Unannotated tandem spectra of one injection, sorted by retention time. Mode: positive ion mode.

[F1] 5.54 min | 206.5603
204.9739|111; 204.0642|179; 201.0034|166; 197.0194|369; 195.0540|472; 192.1552|132; 189.1306|76; 180.0222|69; 179.0793|71; 179.0031|640; 176.0755|195; 162.0670|124; 161.9936|174; 160.9940|282; 149.0611|103; 129.0738|137; 108.0249|61; 106.0395|155; 105.0356|999; 105.0113|61; 92.0717|142

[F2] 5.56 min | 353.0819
353.0815|999; 345.6678|270; 337.2360|409; 335.2225|301; 335.1679|235; 334.2418|359; 317.1881|285; 312.1590|231; 309.2123|270; 254.1197|235; 245.1098|243; 243.1180|281; 213.1098|259; 205.1048|231; 189.0896|231; 187.1539|251; 163.1496|255; 163.1138|424; 161.1346|239; 157.0827|247; 135.1162|266; 124.1178|235

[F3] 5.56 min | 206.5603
205.0575|109; 199.0495|85; 198.0132|87; 197.0126|204; 195.0515|191; 189.1361|102; 188.1532|128; 186.0541|130; 180.0062|83; 179.0341|115; 179.0027|459; 176.0808|122; 166.1181|92; 161.1320|104; 160.9934|516; 149.0950|80; 147.0825|135; 126.0586|63; 123.1210|118; 106.0404|44; 105.0350|999; 97.1036|111

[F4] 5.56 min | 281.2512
281.2549|740; 264.2405|974; 263.2382|999; 245.2274|702; 195.0510|411; 183.1051|398; 179.0128|436; 175.1509|405; 161.1387|436; 151.1147|746; 151.0333|424; 148.1717|538; 147.1186|639; 137.0976|740; 129.8473|525; 127.1143|417; 123.1242|582; 111.1222|493; 98.0874|443; 97.1042|816; 83.0889|911; 81.0700|461

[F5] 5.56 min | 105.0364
105.0363|999; 96.0662|60; 91.0579|54

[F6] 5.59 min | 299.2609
297.2444|992; 283.2947|482; 281.2474|999; 280.2391|740; 279.2708|475; 279.2397|818; 263.2390|964; 253.2521|810; 193.1644|538; 186.1436|475; 185.1577|545; 165.1302|475; 163.1535|510; 141.1294|475; 135.1181|510; 128.1167|580; 119.0852|713; 111.1215|496; 109.1032|692; 99.0821|468; 97.1061|831; 95.0869|580

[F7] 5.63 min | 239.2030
239.2055|999; 222.1940|537; 221.1949|837; 205.1312|409; 203.1782|354; 196.1236|497; 195.0506|413; 164.0796|787; 163.0772|915; 147.1207|335; 137.1347|340; 123.1160|580; 115.0759|344; 111.1166|433; 109.1020|679; 105.0579|330; 105.0375|409; 100.9946|325; 97.1042|404; 95.0873|935; 95.0479|325; 83.0884|354

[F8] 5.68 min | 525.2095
525.2093|999; 523.2980|104; 523.2752|77; 509.3750|112; 411.1326|71; 409.1285|161; 403.1743|82; 372.1817|65; 360.2755|107; 337.1081|91; 306.1082|140; 305.1020|190; 292.1477|66; 282.1507|72; 261.1132|178; 252.1409|70; 227.1320|88; 209.1586|67; 157.1240|130; 157.0872|71; 143.0860|62; 125.0975|97

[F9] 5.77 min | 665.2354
663.4343|219; 631.3589|70; 558.2387|61; 473.2402|59; 353.1254|125; 353.0806|370; 352.1267|295; 351.1927|83; 351.1763|70; 351.1222|999; 349.1927|58; 347.1682|73; 338.1091|320; 337.1078|756; 335.1504|59; 311.1932|78; 211.0893|57; 189.0890|58; 176.1145|59; 156.1047|68; 136.0764|59; 131.0866|112

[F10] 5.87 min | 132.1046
132.1046|999; 99.0344|68; 94.8967|77; 88.0070|45; 87.1031|145; 86.0991|374

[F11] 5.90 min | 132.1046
132.1047|999; 97.9967|161; 87.0994|109; 86.0985|659

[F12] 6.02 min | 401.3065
401.3022|573; 399.3616|314; 399.3123|256; 383.2772|261; 365.9917|158; 349.7070|165; 297.3064|158; 296.2986|999; 245.1216|182; 243.0626|179; 217.8156|175; 217.0711|151; 186.0618|156; 162.1349|165; 158.1005|151; 149.0607|217; 147.1231|242; 124.0356|161; 121.0671|175; 113.0125|154; 108.0908|158; 95.0904|282

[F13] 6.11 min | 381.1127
381.1133|999; 379.2502|94; 372.6540|78; 365.2628|129; 363.3047|86; 359.2278|80; 355.2303|123; 349.1981|94; 345.1956|89; 343.2469|78; 299.2784|89; 271.1452|80; 267.1633|86; 205.0532|78; 201.1523|78; 195.0950|96; 171.0134|109; 159.1194|91; 151.1136|81; 145.1020|106; 113.1352|97; 95.0866|135

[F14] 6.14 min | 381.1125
381.1127|999; 379.3451|67; 374.2287|46; 366.2845|54; 363.2663|66; 360.2380|52; 359.2313|46; 351.2550|52; 344.3525|47; 322.3083|49; 293.1613|50; 277.2210|48; 201.1691|57; 195.1254|52; 183.1127|47; 179.1081|59; 173.0914|72; 169.1029|47; 167.1030|63; 155.0114|50; 143.0861|60; 142.1579|52

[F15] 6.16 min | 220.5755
218.0772|241; 216.0327|166; 215.0263|299; 212.9875|384; 210.0701|231; 209.0682|999; 207.0591|195; 200.0660|449; 197.0153|771; 185.0410|225; 179.0012|905; 173.0653|169; 172.1192|199; 164.0792|166; 163.8887|176; 163.0782|635; 150.1670|166; 136.1623|179; 123.1175|260; 109.1141|182; 105.0356|918; 99.0443|169

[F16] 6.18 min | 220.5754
219.0443|208; 218.0733|528; 217.0710|182; 215.0291|242; 209.0667|999; 197.0161|380; 195.8285|216; 179.0762|225; 179.0039|549; 164.0820|264; 163.0790|212; 161.9982|203; 160.9889|324; 149.0364|195; 140.9659|186; 137.1335|251; 135.0488|221; 107.0887|173; 105.0362|934; 104.9641|350; 103.0545|320; 80.9417|203

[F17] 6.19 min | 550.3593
548.4559|134; 547.3725|178; 496.8261|98; 390.3122|112; 389.3101|191; 388.3087|999; 382.2581|100; 365.2466|97; 364.2444|116; 342.3009|100; 291.2142|165; 255.2419|116; 194.0933|98; 193.0897|242; 192.1409|102; 164.0827|182; 163.0793|191; 150.0667|123; 149.0637|548; 126.1007|101; 106.0523|361; 105.0334|144

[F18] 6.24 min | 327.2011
327.2031|999; 311.2645|348; 304.2019|299; 293.2481|270; 285.1528|344; 273.1550|257; 259.1469|253; 248.1527|315; 225.1339|270; 221.0988|261; 213.0511|315; 211.1780|307; 203.1927|290; 199.0482|257; 185.0311|589; 173.1358|240; 171.0153|435; 161.0130|240; 143.0884|249; 107.0907|257; 91.0565|253; 83.0911|278

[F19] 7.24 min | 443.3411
443.3364|999; 441.3608|75; 441.3259|26; 428.3542|33; 427.3545|57; 425.3414|66; 425.3043|30; 424.3716|29; 423.3573|35; 407.3297|50; 381.3491|33; 333.1089|32; 315.0975|30; 274.2635|25; 239.1868|26; 239.0105|29; 193.1185|25; 183.1180|35; 157.1047|29; 133.1039|31; 97.1053|40; 85.1046|25

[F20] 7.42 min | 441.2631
441.2646|999; 439.3580|285; 427.3219|221; 425.3390|279; 422.3514|158; 421.3471|379; 407.3448|160; 378.3504|152; 361.3061|132; 359.3327|132; 251.1961|130; 237.1616|141; 219.1787|141; 204.2083|134; 173.1022|147; 165.1633|141; 151.1110|129; 151.0804|138; 137.0985|187; 133.0900|156; 109.1036|165; 89.0618|130

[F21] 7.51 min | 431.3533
431.3509|999; 429.3720|875; 429.3318|488; 413.3694|507; 413.3423|602; 412.3680|416; 393.3562|354; 275.2794|698; 271.2159|339; 201.1382|344; 199.1444|688; 189.1684|354; 182.0545|354; 155.0907|359; 137.1343|320; 121.1065|320; 119.0871|320; 118.0858|770; 117.0783|315; 116.0557|315; 109.1029|731; 95.0866|392

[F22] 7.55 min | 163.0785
163.0762|999; 154.9892|115; 154.9719|129; 153.9097|28; 152.9322|295; 145.0880|157; 105.0579|230; 105.0351|488; 91.0539|180

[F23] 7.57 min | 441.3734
441.3700|999; 439.3650|500; 439.3206|422; 424.3666|464; 423.3651|671; 406.3460|354; 405.3609|389; 299.2614|367; 295.2422|321; 245.2230|308; 239.1456|311; 219.1775|428; 205.1985|409; 191.1796|438; 189.1674|380; 187.1532|392; 161.1322|383; 149.1346|331; 137.1348|448; 133.1030|396; 121.1054|779; 109.1059|619

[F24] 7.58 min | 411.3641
411.3615|999; 409.2708|210; 395.3560|295; 394.3485|311; 393.3556|544; 323.2902|223; 271.2070|226; 225.1726|216; 205.1240|213; 199.1554|305; 181.1248|210; 175.1386|272; 172.1146|344; 161.1353|279; 158.1103|223; 153.1336|206; 149.1321|288; 145.1022|387; 131.0900|226; 122.1059|220; 110.1067|223; 97.1013|233

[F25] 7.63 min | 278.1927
278.1961|999; 261.2249|118; 260.0888|135; 234.1387|115; 233.1323|296; 218.1086|137; 217.0975|159; 205.1044|148; 203.0796|154; 202.0837|121; 194.1050|132; 191.0881|247; 189.0700|151; 181.1223|173; 179.0869|181; 178.0801|151; 153.0748|195; 149.0267|173; 121.1065|165; 117.0742|145; 105.0721|145; 91.0558|143

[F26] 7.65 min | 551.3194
551.3203|999; 549.3699|60; 548.2317|86; 513.3669|85; 512.7786|68; 501.3824|61; 478.2523|78; 477.2452|101; 451.2672|99; 449.2578|175; 417.3615|61; 327.2036|66; 275.1496|88; 227.1337|64; 220.2084|71; 216.1407|63; 205.1583|66; 195.1476|60; 188.1036|63; 167.1440|60; 150.0598|62; 83.0241|65

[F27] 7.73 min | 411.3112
411.3094|999; 409.3509|65; 409.2860|45; 395.3611|48; 393.3624|65; 318.2743|50; 317.2822|46; 300.2869|54; 295.1388|44; 277.2145|86; 227.1818|52; 189.1302|49; 185.1357|50; 151.1498|47; 147.1188|48; 131.0844|56; 127.0781|44; 124.1197|43; 116.0546|48; 109.1018|44; 97.1053|115; 95.0478|45

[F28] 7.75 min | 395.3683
395.3690|999; 379.3349|107; 378.3185|142; 377.3271|152; 315.3023|115; 242.2011|114; 241.1981|96; 213.1658|159; 211.1868|101; 207.2163|96; 199.1555|122; 195.1249|185; 161.1322|190; 159.1210|167; 157.1034|107; 145.1052|138; 133.1041|153; 123.1167|131; 121.1152|105; 117.0739|132; 105.0721|97; 90.0665|101

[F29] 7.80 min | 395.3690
395.3689|999; 380.3194|139; 377.3282|231; 354.1968|144; 342.0546|117; 276.2785|119; 255.2338|116; 255.2118|160; 239.2503|144; 233.2346|142; 228.2075|130; 227.2057|187; 215.0987|114; 201.1691|124; 195.1273|244; 149.0597|190; 147.1216|126; 125.1004|114; 122.9641|121; 106.0381|126; 97.0681|119; 93.0679|114

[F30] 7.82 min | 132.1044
132.1034|999; 128.9604|116; 113.9632|89; 112.0193|98; 111.0228|150; 100.9545|107; 100.0179|148; 87.1048|157; 86.0995|771

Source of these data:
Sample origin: Homo sapiens
Mass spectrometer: maXis
Preparation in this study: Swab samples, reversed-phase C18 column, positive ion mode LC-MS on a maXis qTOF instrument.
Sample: material: skin swab, navel; method: C18 column, positive mode, maXis
Dataset: Surferbiome Morocco
MassIVE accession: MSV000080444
